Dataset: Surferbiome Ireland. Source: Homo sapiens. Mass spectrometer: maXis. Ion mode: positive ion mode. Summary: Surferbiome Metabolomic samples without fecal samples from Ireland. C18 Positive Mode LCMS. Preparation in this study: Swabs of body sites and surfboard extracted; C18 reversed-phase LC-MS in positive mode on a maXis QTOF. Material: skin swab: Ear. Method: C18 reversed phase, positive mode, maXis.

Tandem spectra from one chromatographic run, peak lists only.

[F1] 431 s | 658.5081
85.1015:86 89.0597:189 103.0404:92 117.0899:160 131.0667:146 133.0846:131 143.1297:88 171.1187:87 177.1109:264 337.1029:108 353.2257:97 355.2786:101 433.4631:89 459.2889:89 460.2756:117 623.4200:99 641.4783:259 655.4794:113 655.4955:131 656.4967:131 656.9344:150 658.5091:999

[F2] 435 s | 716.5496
89.0579:111 107.0827:80 133.0875:343 155.1019:98 166.0575:86 171.1074:96 172.1031:87 197.2249:110 254.1378:133 275.2487:84 313.2976:83 317.1870:82 377.2625:113 395.3150:101 400.3105:81 408.2200:88 523.3600:98 699.5310:404 700.5356:101 713.4231:107 713.4781:105 716.5523:999

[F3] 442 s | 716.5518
117.0874:217 150.1340:141 161.1330:179 163.0996:145 169.1252:268 227.1275:230 236.1793:164 260.0504:143 300.2599:147 337.1030:226 355.2915:151 365.1377:211 384.0616:141 402.2383:153 431.2483:141 633.4535:187 699.5299:181 700.5255:173 709.4142:151 713.5216:236 714.4513:192 716.5524:999

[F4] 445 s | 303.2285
83.0836:157 86.0964:150 105.9420:15 129.0649:113 145.0851:201 145.1103:44 171.1264:160 173.1293:71 188.0889:91 211.1657:108 217.1259:120 255.1971:101 267.1532:98 269.1355:130 282.1809:101 283.2705:106 285.1572:155 301.1417:96 301.7284:39 303.2305:999

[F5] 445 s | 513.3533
101.0584:91 117.0893:91 187.1001:99 211.1394:163 233.0778:100 259.1285:128 283.2592:105 301.2245:93 371.2539:141 397.2703:742 398.2733:274 399.2705:151 439.2782:104 440.2901:128 455.3117:424 456.3086:117 457.3146:112 483.1316:93 495.3811:135 511.3033:253 511.3560:375 513.3530:999

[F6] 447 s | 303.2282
85.1014:201 93.0658:257 107.0867:314 145.0827:292 163.0840:157 193.0059:249 202.1476:270 223.0621:201 241.1968:179 247.0575:201 292.1513:227 303.2259:999

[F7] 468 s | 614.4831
97.0642:300 97.1034:268 113.1312:275 133.0854:514 166.1268:253 177.1126:264 189.1091:315 221.1248:297 261.1670:261 276.1599:272 277.1815:264 317.1732:691 369.1295:264 397.3913:445 415.4613:253 443.3526:264 577.5000:253 595.4391:286 597.4494:297 612.4272:369 612.9160:391 614.4779:999

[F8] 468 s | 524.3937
81.0667:317 86.0652:312 95.0469:331 95.0834:560 122.0890:375 125.0931:560 131.0692:351 133.0888:429 135.1144:458 140.9479:361 143.1044:439 179.1045:322 265.2660:302 285.2785:336 411.2461:302 481.3295:302 489.3505:526 490.3599:390 509.4003:999 516.3580:346 521.3603:565 522.3504:580

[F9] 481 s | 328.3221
83.0602:555 99.0484:510 101.0806:510 111.1127:788 121.1070:710 125.1278:522 147.0832:555 149.1419:999 165.0857:677 167.1448:710 179.1365:688 191.1385:510 195.1775:977 211.1314:566 221.2316:677 246.2307:666 264.2505:522 281.2572:699 293.2844:610 309.2788:577 311.2240:710 312.3065:710

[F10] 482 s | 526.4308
89.0580:227 96.0855:216 99.0840:223 125.1100:216 128.1521:220 133.0868:500 134.0973:227 143.1092:213 161.1001:227 179.1497:237 221.1428:234 227.1320:326 245.1298:244 295.1596:213 328.2100:213 355.3101:262 397.2701:227 509.4076:468 510.4080:273 511.4082:230 523.4513:305 526.4268:999

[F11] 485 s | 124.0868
81.0720:76 124.0865:999

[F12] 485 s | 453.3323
93.0716:353 95.0852:671 96.0893:514 98.8762:392 119.0809:480 125.0987:372 135.1165:402 137.1315:534 141.0894:480 149.1320:362 161.1302:343 171.1161:338 177.1613:392 241.1939:353 255.1210:377 321.1927:353 323.2802:362 351.2025:416 391.3336:387 392.3300:456 451.3505:377 453.3357:999

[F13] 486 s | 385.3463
111.1188:473 121.1221:407 147.1183:383 151.1145:365 151.1463:377 154.0907:383 157.1058:377 159.1172:419 159.1430:371 161.1348:670 163.1552:712 173.1608:485 177.1240:437 187.1531:389 199.1461:580 240.1792:461 325.1521:359 338.3382:652 345.2834:383 367.3330:413 383.2887:449 385.3508:999

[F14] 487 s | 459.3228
119.0856:44 121.0940:45 123.1192:69 135.1192:42 161.0970:44 167.0712:41 171.1217:66 175.1128:61 202.1765:52 231.1749:49 264.8683:44 287.2430:49 303.2366:77 337.1037:51 407.3658:63 412.9940:49 425.3524:49 442.3283:41 443.3532:51 457.3112:136 457.3449:73 459.3240:999

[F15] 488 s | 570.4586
107.0850:198 111.0772:210 117.0875:175 121.0644:181 123.1170:215 129.0924:175 133.0838:542 139.1040:181 157.1194:267 175.0944:175 177.1081:218 183.2115:178 187.1065:175 275.2010:210 319.7630:187 371.2948:181 411.3676:187 553.4323:571 553.5076:187 555.5279:184 568.2594:181 570.4531:999

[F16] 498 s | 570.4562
108.0538:174 121.0609:169 133.0841:375 139.1459:169 140.0689:177 157.1174:177 176.0765:169 188.1326:185 221.1426:174 253.1311:169 259.1757:214 267.2667:289 311.2900:246 312.2951:212 313.3046:174 374.2723:209 448.7806:174 485.1614:171 532.4711:233 551.3647:185 553.4389:576 570.4518:999

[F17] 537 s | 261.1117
120.0789:71 149.1080:85 156.0962:47 177.1997:72 184.9889:64 188.0839:57 191.1276:78 203.8390:55 204.1513:64 205.0441:76 208.1383:40 209.1509:61 216.1755:75 222.1907:92 226.1550:47 227.1634:74 242.7529:92 247.7367:26 255.8015:61 259.2242:61 261.1106:999

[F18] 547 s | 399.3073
105.0702:88 161.1379:101 173.0772:110 183.2085:71 195.0301:86 206.8867:133 207.8456:83 229.1870:89 231.2047:60 233.1887:68 253.1501:116 278.1353:67 283.2574:74 299.1652:68 337.1067:76 355.2125:73 363.1729:74 364.2305:91 397.2937:57 397.3214:60 397.3725:85 399.3102:999

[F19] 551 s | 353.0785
114.9951:201 172.0848:148 199.1406:220 231.1381:156 242.2819:224 245.1212:262 249.8809:232 254.1599:224 256.1031:160 270.2750:224 284.1446:171 294.1664:235 297.1332:137 303.2013:251 309.0931:152 324.2245:198 333.1329:182 334.3014:167 337.2125:152 351.1761:319 351.2157:999 353.0776:304

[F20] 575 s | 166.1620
97.1114:62 107.1015:74 108.1058:87 109.0173:38 109.1170:35 120.1238:76 123.1422:53 124.0861:69 124.1338:664 125.1200:155 148.1434:68 148.1811:64 149.1469:64 166.1626:999

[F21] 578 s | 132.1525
85.8789:68 87.9325:38 104.9355:46 132.1528:999

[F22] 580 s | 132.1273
86.1128:879 87.1165:151 132.1283:999

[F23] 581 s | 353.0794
90.9806:396 103.0043:350 109.0667:389 151.1099:305 158.9650:370 175.1100:344 189.0719:298 211.0967:396 225.8889:324 226.1310:350 226.9489:434 227.0975:318 230.1391:396 256.1225:434 287.0810:285 317.2050:357 322.1380:285 335.3174:512 337.2056:305 351.2133:999 351.3868:292 353.0784:551

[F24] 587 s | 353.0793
90.9781:236 117.0918:172 124.0895:232 151.1009:224 165.0757:300 174.8630:200 178.0236:224 179.0755:256 193.0673:204 213.1119:180 216.0178:212 216.8923:216 216.9245:224 221.0072:284 226.9600:440 252.8724:204 287.7621:200 322.0706:236 331.9846:232 351.2154:659 351.3463:256 353.0828:999

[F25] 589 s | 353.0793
121.0984:111 125.0435:150 137.1346:189 146.1014:111 152.1038:136 161.0726:122 167.0944:117 203.1443:155 218.9213:142 226.9498:186 226.9780:136 230.1364:164 237.1826:147 247.2208:178 293.1581:155 333.1954:155 338.2179:111 350.9700:122 351.1241:252 351.1485:122 351.2135:999 353.0806:272

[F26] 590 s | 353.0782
80.9450:175 90.9781:212 107.0704:189 152.0985:215 174.1615:146 181.1185:185 218.0497:172 218.9606:185 226.9489:165 241.0798:155 254.1378:152 269.0346:278 299.1995:165 317.2648:179 334.2935:152 335.2505:228 348.2040:159 351.1255:149 351.1698:235 351.2170:999 351.2821:185 353.0791:704

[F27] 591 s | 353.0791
115.1125:207 133.0909:180 153.0267:199 162.0654:285 167.0479:234 203.9295:187 206.0327:230 216.9223:390 219.1431:203 224.8652:180 226.9487:191 262.7466:172 292.1212:219 294.1734:172 295.1425:176 334.2719:238 335.3000:191 349.7602:273 351.1243:187 351.1792:480 351.2106:675 353.0759:999

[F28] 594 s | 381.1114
101.0685:230 133.0955:224 140.1184:200 176.0634:136 185.8847:115 195.1357:170 203.1241:142 223.1218:145 243.9371:182 254.0460:124 257.0744:151 297.1197:127 298.1794:164 303.1635:115 320.2319:127 341.1849:124 347.2553:154 363.3018:276 365.2899:151 377.9232:124 379.1616:179 381.1164:999

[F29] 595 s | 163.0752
103.0486:511 105.0343:999 122.0692:427 124.1025:450 137.1018:206 146.0963:320 148.0901:442 161.1077:282 163.0731:953

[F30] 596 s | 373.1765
106.9656:794 118.0746:630 167.1122:630 190.9736:630 191.0671:726 203.0846:698 206.8926:561 226.9448:507 227.0736:671 239.0043:726 270.1316:466 311.1835:671 313.1721:999 313.2206:781 314.1564:589 315.1303:479 327.2242:931 337.2312:671 339.2065:986 354.1534:630 371.2418:424 371.2792:630

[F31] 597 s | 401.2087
85.0770:257 87.0900:257 151.0172:184 203.1557:279 211.1230:266 213.1090:249 226.9540:274 265.1434:270 285.8063:240 299.1933:210 304.1408:197 319.2941:171 333.8707:197 333.9469:283 335.0958:189 340.8698:133 353.8172:159 356.2180:197 360.2022:150 380.8626:189 399.2386:150 399.3052:999

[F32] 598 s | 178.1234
83.0475:81 90.9515:104 91.0519:115 101.9619:96 104.9441:135 118.0833:22 119.0514:229 120.0550:59 121.0677:107 128.9591:67 133.9709:54 143.9612:89 151.9763:52 161.0903:118 161.9062:146 161.9669:115 161.9846:118 162.1086:144 178.1202:999

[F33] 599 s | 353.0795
117.8523:107 139.9939:89 212.0279:73 220.9332:80 222.8579:67 230.1441:203 250.9477:91 255.9636:80 270.9066:86 273.0111:75 279.9521:80 307.1746:70 313.0308:83 328.8805:89 329.1906:91 331.1049:88 334.3210:68 334.7973:107 351.1627:96 351.1709:76 351.2147:200 353.0783:999
